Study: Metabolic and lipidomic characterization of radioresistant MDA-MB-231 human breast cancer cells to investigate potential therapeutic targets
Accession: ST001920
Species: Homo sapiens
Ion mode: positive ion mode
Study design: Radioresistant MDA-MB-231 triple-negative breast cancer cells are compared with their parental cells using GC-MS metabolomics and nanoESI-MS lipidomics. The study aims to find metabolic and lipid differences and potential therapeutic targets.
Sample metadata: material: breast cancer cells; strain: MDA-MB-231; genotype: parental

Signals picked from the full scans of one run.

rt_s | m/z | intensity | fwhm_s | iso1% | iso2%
93 | 601.0 | 1.9e4 | 3 | - | -
93 | 830.5 | 1.8e4 | 8 | - | -
93 | 688.2 | 1.7e4 | 2 | - | -
93 | 824.2 | 1.6e4 | 5 | - | -
93 | 720.1 | 3.5e4 | 1 | - | -
93 | 896.3 | 3.4e4 | 4 | - | -
93 | 746.5 | 3.3e4 | 3 | - | -
93 | 817.9 | 2.6e4 | 6 | - | -
93 | 1037.0 | 2.2e4 | 10 | 97 | -
93 | 896.9 | 2.0e4 | 4 | 47 | -
93 | 812.0 | 1.8e4 | 1 | - | -
93 | 775.3 | 1.6e4 | 2 | - | -
93 | 812.8 | 1.6e4 | 1 | - | -
93 | 758.0 | 3.0e4 | 2 | - | -
93 | 592.5 | 2.6e4 | 8 | - | -
93 | 796.8 | 2.6e4 | 4 | - | -
93 | 1071.5 | 2.2e4 | 2 | 77 | -
93 | 689.4 | 1.9e4 | 1 | 66 | -
93 | 780.6 | 1.8e4 | 1 | - | -
93 | 769.4 | 1.7e4 | 9 | - | -
93 | 1041.8 | 2.3e4 | 6 | - | -
93 | 985.1 | 2.3e4 | 2 | - | -
93 | 692.4 | 2.0e4 | 3 | - | -
93 | 752.4 | 1.8e4 | 5 | - | -
93 | 590.7 | 1.8e4 | 5 | - | -
93 | 676.3 | 1.6e4 | 7 | - | -
93 | 816.8 | 3.3e4 | 7 | - | -
93 | 592.9 | 3.0e4 | 12 | - | -
93 | 564.2 | 2.8e4 | 5 | - | -
93 | 797.6 | 2.5e4 | 3 | - | -
93 | 833.3 | 2.2e4 | 10 | - | -
93 | 811.1 | 1.7e4 | 3 | - | -
93 | 831.0 | 1.7e4 | 2 | - | -
93 | 533.0 | 1.6e4 | 3 | - | -
94 | 820.2 | 3.4e4 | 4 | - | -
94 | 608.8 | 3.1e4 | 9 | - | -
94 | 1155.4 | 2.4e4 | 2 | - | -
94 | 623.6 | 1.8e4 | 1 | - | -
94 | 718.5 | 2.9e4 | 3 | - | -
94 | 508.6 | 2.2e4 | 5 | - | -
